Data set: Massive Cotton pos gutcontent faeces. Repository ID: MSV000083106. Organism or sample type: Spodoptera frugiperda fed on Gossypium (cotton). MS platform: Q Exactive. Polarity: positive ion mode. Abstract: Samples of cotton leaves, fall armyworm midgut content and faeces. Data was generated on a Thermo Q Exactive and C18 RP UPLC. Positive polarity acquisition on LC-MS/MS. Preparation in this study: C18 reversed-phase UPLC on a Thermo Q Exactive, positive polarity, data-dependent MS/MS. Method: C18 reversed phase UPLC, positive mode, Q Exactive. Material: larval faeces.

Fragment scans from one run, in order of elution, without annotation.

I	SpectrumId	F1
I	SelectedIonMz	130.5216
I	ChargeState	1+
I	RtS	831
• 67.9356	17
• 71.9202	10
• 76.0022	33
• 77.9993	26
• 85.0074	100
• 87.0045	27
• 88.0100	23
• 97.0154	23
• 108.0232	55
• 113.9647	12
• 126.9721	76

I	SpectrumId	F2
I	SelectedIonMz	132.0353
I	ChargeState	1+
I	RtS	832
• 78.9995	23
• 79.9972	13
• 88.0048	100
• 89.0025	81
• 91.0092	2
• 97.0100	13
• 98.0076	11
• 100.0146	5
• 111.0205	10
• 112.0182	6
• 115.9644	16
• 116.9676	2
• 116.9721	5
• 117.9597	7

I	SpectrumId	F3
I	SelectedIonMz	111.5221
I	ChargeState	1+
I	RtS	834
• 58.0629	2
• 78.9995	25
• 79.9972	22
• 80.0347	3
• 88.0048	100
• 89.0025	75
• 91.0061	3
• 97.0101	12
• 98.0077	8
• 100.0114	3

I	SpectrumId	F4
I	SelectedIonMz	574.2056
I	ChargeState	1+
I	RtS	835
• 107.8615	1
• 144.9787	1
• 178.1733	1
• 216.8828	3
• 216.8929	1
• 246.9415	1
• 255.9157	1
• 315.2174	1
• 342.1001	1
• 356.0294	1
• 394.7008	1
• 400.1521	8
• 414.1688	3
• 428.1837	4
• 429.1922	16
• 442.6703	1
• 444.1413	3
• 455.1700	7
• 456.1788	1
• 472.1731	2
• 473.1823	11
• 483.1668	4
• 487.1592	2
• 496.9980	1
• 501.1775	14
• 502.1838	4
• 559.1812	2
• 574.2057	100

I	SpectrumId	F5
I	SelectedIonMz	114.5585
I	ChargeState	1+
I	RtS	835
• 53.0191	4
• 62.0245	30
• 69.0706	4
• 71.0297	100
• 81.9963	8
• 82.9948	17
• 91.0013	13
• 92.0000	16
• 94.0456	6

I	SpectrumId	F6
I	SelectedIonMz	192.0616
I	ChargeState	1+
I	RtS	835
• 68.9828	5
• 72.0450	8
• 78.9853	3
• 82.0142	4
• 86.9932	3
• 96.9956	11
• 100.0249	7
• 110.0091	37
• 118.9841	3
• 123.9646	7
• 128.0194	100
• 141.9592	3
• 146.0299	12
• 146.9803	2
• 150.0218	3
• 151.0352	19
• 169.0346	4

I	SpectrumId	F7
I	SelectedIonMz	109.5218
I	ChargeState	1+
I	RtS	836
• 72.9377	2
• 77.0016	5
• 77.9994	100
• 86.0069	3
• 87.0046	82

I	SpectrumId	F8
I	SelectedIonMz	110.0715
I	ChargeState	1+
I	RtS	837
• 68.9941	3
• 72.9377	4
• 77.9993	100
• 87.0045	81

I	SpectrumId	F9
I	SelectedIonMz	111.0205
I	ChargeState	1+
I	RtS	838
• 78.9996	37
• 88.0047	100
• 97.0100	7

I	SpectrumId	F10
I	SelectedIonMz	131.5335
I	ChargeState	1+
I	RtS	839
• 69.1030	3
• 77.9614	3
• 78.9995	29
• 79.0183	6
• 88.0048	100
• 97.0099	7
• 111.0207	11
• 115.9642	15
• 116.9722	3

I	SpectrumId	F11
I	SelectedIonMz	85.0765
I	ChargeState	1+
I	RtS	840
• 58.0658	11
• 68.0501	8
• 85.0766	100

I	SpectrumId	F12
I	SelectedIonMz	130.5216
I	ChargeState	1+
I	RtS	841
• 67.9354	16
• 76.0021	48
• 77.9992	20
• 85.0074	100
• 87.0045	42
• 88.0397	11
• 97.0154	16
• 108.0232	85
• 126.9723	77

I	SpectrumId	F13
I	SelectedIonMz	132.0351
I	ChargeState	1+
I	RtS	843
• 51.9595	2
• 54.0586	2
• 78.9996	17
• 79.9972	20
• 88.0048	100
• 89.0025	61
• 91.0090	4
• 97.0102	12
• 98.0075	7
• 100.0142	5
• 111.0203	7
• 112.0184	5
• 115.9641	16
• 116.9721	4
• 117.9596	7

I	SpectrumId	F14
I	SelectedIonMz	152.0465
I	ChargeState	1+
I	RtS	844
• 69.9941	4
• 78.9995	20
• 79.0184	6
• 88.0047	100
• 91.0090	3
• 97.0100	13
• 100.0143	8
• 111.0205	62
• 115.9643	13
• 116.9720	2
• 133.9747	9
• 138.9800	9

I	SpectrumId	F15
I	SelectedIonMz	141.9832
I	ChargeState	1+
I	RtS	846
• 59.9309	11
• 73.9632	4
• 100.9571	12
• 110.1192	4
• 118.9676	100
• 141.9835	18

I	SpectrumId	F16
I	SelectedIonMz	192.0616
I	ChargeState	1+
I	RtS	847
• 68.9828	4
• 72.0450	6
• 78.9851	4
• 82.0142	5
• 86.9932	3
• 96.9956	11
• 100.0247	6
• 109.9787	2
• 110.0090	32
• 118.0350	2
• 118.9838	2
• 123.9644	6
• 128.0194	100
• 141.9590	3
• 146.0298	13
• 146.9800	3
• 150.0217	5
• 151.0353	18
• 168.9982	4
• 169.0344	4
• 169.0523	2

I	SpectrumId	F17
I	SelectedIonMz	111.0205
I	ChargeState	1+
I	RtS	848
• 69.0367	3
• 78.9995	40
• 84.8934	3
• 88.0048	100
• 97.0100	10

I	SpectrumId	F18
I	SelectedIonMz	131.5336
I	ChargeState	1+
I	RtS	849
• 78.9995	24
• 88.0048	100
• 91.0806	2
• 97.0098	7
• 111.0203	7
• 115.9645	14

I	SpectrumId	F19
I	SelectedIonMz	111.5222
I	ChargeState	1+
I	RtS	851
• 56.9653	2
• 70.0658	4
• 78.9996	25
• 79.9972	15
• 80.0350	3
• 88.0047	100
• 89.0025	76
• 91.0064	3
• 97.0098	11
• 98.0077	6
• 98.9618	2
• 100.0114	3

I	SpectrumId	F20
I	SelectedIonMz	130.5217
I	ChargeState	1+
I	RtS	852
• 67.9353	17
• 76.0020	39
• 77.9994	36
• 80.0110	14
• 85.0074	100
• 87.0044	32
• 88.0099	18
• 108.0231	74
• 126.9722	80

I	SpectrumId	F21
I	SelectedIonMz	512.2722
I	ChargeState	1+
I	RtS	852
• 166.9454	10
• 194.9407	100
• 205.9689	7
• 212.9510	22
• 217.9565	98
• 219.0555	9
• 219.9846	6
• 235.9671	11
• 258.9828	14

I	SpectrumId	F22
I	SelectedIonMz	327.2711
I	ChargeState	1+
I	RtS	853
• 77.0059	63
• 83.9095	4
• 95.0164	100
• 95.0862	4
• 97.1016	5
• 108.0572	4
• 118.0320	14
• 204.2379	5
• 217.8868	10
• 244.8844	5
• 245.8803	4
• 288.8404	4
• 309.2589	5
• 327.2710	96

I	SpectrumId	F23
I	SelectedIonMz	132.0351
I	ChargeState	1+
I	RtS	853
• 60.9639	2
• 78.9995	28
• 79.9973	15
• 88.0048	100
• 89.0025	60
• 91.0091	3
• 97.0100	13
• 98.0078	9
• 100.0144	6
• 111.0206	11
• 112.0182	7
• 115.9644	15
• 116.9722	4
• 117.9599	10

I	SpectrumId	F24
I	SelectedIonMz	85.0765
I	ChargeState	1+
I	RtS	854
• 58.0658	7
• 58.8923	4
• 68.0500	11
• 85.0766	100

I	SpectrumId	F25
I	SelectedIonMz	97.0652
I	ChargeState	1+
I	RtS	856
• 55.0550	17
• 56.0502	7
• 69.0454	7
• 69.0706	16
• 79.0548	15
• 97.0652	100

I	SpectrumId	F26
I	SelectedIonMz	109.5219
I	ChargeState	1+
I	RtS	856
• 68.9942	2
• 77.9994	100
• 86.0069	2
• 87.0046	78

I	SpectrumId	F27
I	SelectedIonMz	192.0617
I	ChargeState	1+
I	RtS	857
• 68.9827	3
• 72.0450	10
• 78.9851	3
• 82.0142	6
• 86.9930	4
• 96.9956	17
• 100.0246	7
• 110.0090	36
• 118.9842	5
• 120.0111	2
• 123.9645	7
• 128.0195	100
• 141.9589	3
• 146.0298	10
• 146.9805	3
• 150.0216	6
• 151.0352	21
• 169.0346	5
• 169.0519	3

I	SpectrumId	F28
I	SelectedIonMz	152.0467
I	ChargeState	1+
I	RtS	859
• 69.9941	4
• 78.9995	21
• 79.0184	5
• 88.0047	100
• 91.0090	4
• 97.0099	14
• 100.0143	8
• 111.0205	66
• 115.9643	13
• 116.9721	3
• 133.9746	9
• 138.9800	10

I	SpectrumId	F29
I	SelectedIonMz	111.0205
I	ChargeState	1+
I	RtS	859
• 59.9474	2
• 77.9993	5
• 78.9995	29
• 87.0047	6
• 88.0047	100
• 92.9436	4
• 97.0100	7

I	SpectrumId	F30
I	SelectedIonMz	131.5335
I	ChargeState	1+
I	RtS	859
• 73.0889	2
• 78.9995	23
• 79.0184	4
• 88.0047	100
• 91.0090	3
• 97.0098	8
• 100.0143	4
• 111.0205	6
• 115.9642	18
• 117.0571	3

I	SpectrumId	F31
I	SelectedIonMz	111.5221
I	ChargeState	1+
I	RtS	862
• 70.0657	3
• 78.9996	22
• 79.9973	13
• 88.0048	100
• 89.0025	66
• 91.0062	2
• 97.0099	9
• 98.0075	5

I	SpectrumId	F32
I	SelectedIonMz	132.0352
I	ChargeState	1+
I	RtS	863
• 69.9942	3
• 78.9995	19
• 79.0184	3
• 79.9972	8
• 86.0969	2
• 88.0047	100
• 89.0025	66
• 89.9352	2
• 91.0090	4
• 97.0101	11
• 98.0076	10
• 98.9889	2
• 100.0143	5
• 111.0205	7
• 112.0181	5
• 115.9644	11
• 117.9598	10
• 118.9673	3

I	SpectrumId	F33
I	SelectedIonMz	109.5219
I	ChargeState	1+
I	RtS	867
• 72.9378	3
• 74.9982	3
• 77.0016	4
• 77.9993	100
• 86.0068	4
• 87.0046	90
• 89.0087	2

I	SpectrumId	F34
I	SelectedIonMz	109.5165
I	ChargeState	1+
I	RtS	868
• 72.9376	3
• 77.9994	100
• 78.9995	22
• 87.0046	63
• 88.0048	73
• 97.0099	7

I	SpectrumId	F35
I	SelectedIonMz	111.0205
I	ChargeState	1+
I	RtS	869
• 70.0656	3
• 77.9994	4
• 78.9995	32
• 87.0045	6
• 88.0047	100
• 89.0578	2
• 97.0100	10

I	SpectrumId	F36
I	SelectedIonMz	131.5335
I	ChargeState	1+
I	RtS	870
• 78.9995	36
• 88.0048	100
• 97.0098	8
• 111.0206	8
• 115.9642	19
• 116.9721	2

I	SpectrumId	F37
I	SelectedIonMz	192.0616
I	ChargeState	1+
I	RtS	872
• 68.9828	4
• 71.0611	3
• 72.0449	11
• 78.9852	6
• 82.0143	5
• 86.9933	2
• 96.9956	16
• 100.0247	8
• 110.0090	31
• 118.9840	7
• 120.0114	3
• 123.9644	8
• 128.0194	100
• 146.0299	9
• 150.0217	7
• 151.0353	19
• 165.9535	2
• 168.9986	4
• 169.0343	5
• 189.1357	2

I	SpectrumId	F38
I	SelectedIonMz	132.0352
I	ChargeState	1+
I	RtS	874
• 53.9013	3
• 78.9995	21
• 79.9973	16
• 87.9325	4
• 88.0047	100
• 89.0025	80
• 91.0091	4
• 97.0099	10
• 98.0076	11
• 100.0141	9
• 111.0204	8
• 112.0184	8
• 115.9642	15
• 116.9721	4
• 117.9596	8

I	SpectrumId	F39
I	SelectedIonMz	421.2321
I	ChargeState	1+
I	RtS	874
• 69.0704	1
• 86.0969	7
• 99.0310	1
• 102.0913	1
• 104.0780	1
• 112.0985	1
• 125.0000	2
• 141.0886	2
• 146.9818	22
• 163.0155	3
• 174.9899	1
• 184.0732	7
• 189.0057	2
• 203.0204	1
• 203.0441	4
• 219.7934	2
• 221.0549	9
• 265.1048	1
• 288.0334	1
• 300.9099	1
• 321.1436	25
• 337.1667	2
• 339.1821	1
• 421.2324	100

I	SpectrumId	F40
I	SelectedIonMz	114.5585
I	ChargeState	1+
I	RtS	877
• 59.0372	6
• 62.0244	45
• 69.0704	6
• 70.9614	4
• 71.0297	100
• 73.0474	11
• 81.9963	15
• 82.9947	20
• 83.0379	4
• 91.0012	17
• 91.9999	6
• 94.0455	8
• 100.0249	5

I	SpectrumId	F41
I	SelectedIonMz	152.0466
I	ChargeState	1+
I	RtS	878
• 69.9942	4
• 78.9995	24
• 79.0184	3
• 88.0048	100
• 91.0092	3
• 97.0100	11
• 100.0143	8
• 111.0205	68
• 115.9643	13
• 116.9721	3
• 133.9747	8
• 138.9800	11

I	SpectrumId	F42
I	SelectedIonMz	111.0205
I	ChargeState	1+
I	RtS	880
• 77.9995	3
• 78.9995	33
• 87.0045	5
• 88.0048	100
• 97.0100	4

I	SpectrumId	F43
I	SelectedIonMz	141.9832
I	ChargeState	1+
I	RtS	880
• 59.9308	10
• 67.0084	4
• 100.9569	11
• 109.8549	3
• 118.9676	100
• 141.9832	15

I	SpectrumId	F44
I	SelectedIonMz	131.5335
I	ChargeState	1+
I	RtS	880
• 60.0251	2
• 69.9943	4
• 78.9995	33
• 85.9637	2
• 88.0048	100
• 97.0098	11
• 97.0497	2
• 111.0205	8
• 115.9643	17
• 116.9720	3

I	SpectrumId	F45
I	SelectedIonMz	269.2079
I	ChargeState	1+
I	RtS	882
• 57.0707	6
• 67.0549	4
• 69.0706	4
• 71.0861	4
• 83.0861	4
• 89.9300	3
• 95.0861	11
• 97.1016	3
• 107.0858	3
• 121.1013	4
• 122.9099	3
• 177.9870	4
• 187.1480	4
• 196.1299	5
• 205.1357	7
• 218.9947	4
• 228.2323	10
• 245.9549	4
• 251.2011	4
• 265.1170	4
• 269.2086	100

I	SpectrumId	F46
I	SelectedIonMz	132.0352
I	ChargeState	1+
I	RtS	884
• 70.9920	3
• 78.9995	18
• 79.9972	12
• 88.0047	100
• 89.0025	72
• 91.0091	3
• 97.0098	16
• 97.0467	3
• 98.0076	7
• 100.0142	10
• 111.0205	10
• 112.0182	5
• 115.9643	16
• 117.9597	8
• 118.9676	4

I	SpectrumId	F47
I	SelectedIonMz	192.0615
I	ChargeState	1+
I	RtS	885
• 68.9827	2
• 72.0449	12
• 78.9852	6
• 82.0143	10
• 86.9934	5
• 96.9955	16
• 100.0248	5
• 109.9792	3
• 110.0089	31
• 118.9842	4
• 120.0114	3
• 123.9646	12
• 128.0193	100
• 132.9670	2
• 141.9590	3
• 146.0295	13
• 150.0219	6
• 151.0244	3
• 151.0352	17
• 168.9985	4
• 169.0346	6
• 169.0455	2

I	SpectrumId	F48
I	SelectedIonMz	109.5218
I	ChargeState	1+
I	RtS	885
• 68.9942	2
• 72.9378	2
• 77.0017	3
• 77.9993	100
• 86.0069	2
• 87.0046	73

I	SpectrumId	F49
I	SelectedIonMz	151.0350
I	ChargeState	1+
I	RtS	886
• 68.9431	4
• 68.9828	6
• 68.9939	8
• 77.9994	74
• 81.0706	2
• 82.0143	19
• 87.0046	100
• 90.0085	6
• 95.0860	2
• 100.0248	23
• 105.0035	7
• 109.0652	6
• 110.0090	22
• 110.0204	28
• 110.0715	3
• 111.0795	5
• 113.9640	33
• 118.0352	4
• 123.0405	4
• 123.1171	2
• 128.0194	66
• 131.9745	9
• 146.0297	8
• 151.0353	15

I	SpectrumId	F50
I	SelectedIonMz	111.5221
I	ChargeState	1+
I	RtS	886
• 70.0658	3
• 78.9995	26
• 79.9972	15
• 84.9240	2
• 88.0047	100
• 89.0024	53
• 91.0063	4
• 93.0027	4
• 97.0100	12
• 98.0076	7

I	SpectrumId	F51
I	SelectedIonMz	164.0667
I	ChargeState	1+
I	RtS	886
• 82.0144	52
• 94.9104	2
• 96.9956	2
• 100.0248	100
• 113.9639	11
• 118.0351	29
• 123.0404	23
• 131.0686	2
• 131.9742	2
• 133.0844	5
• 140.9724	3
• 141.0508	10
• 146.0630	8
• 154.9904	2
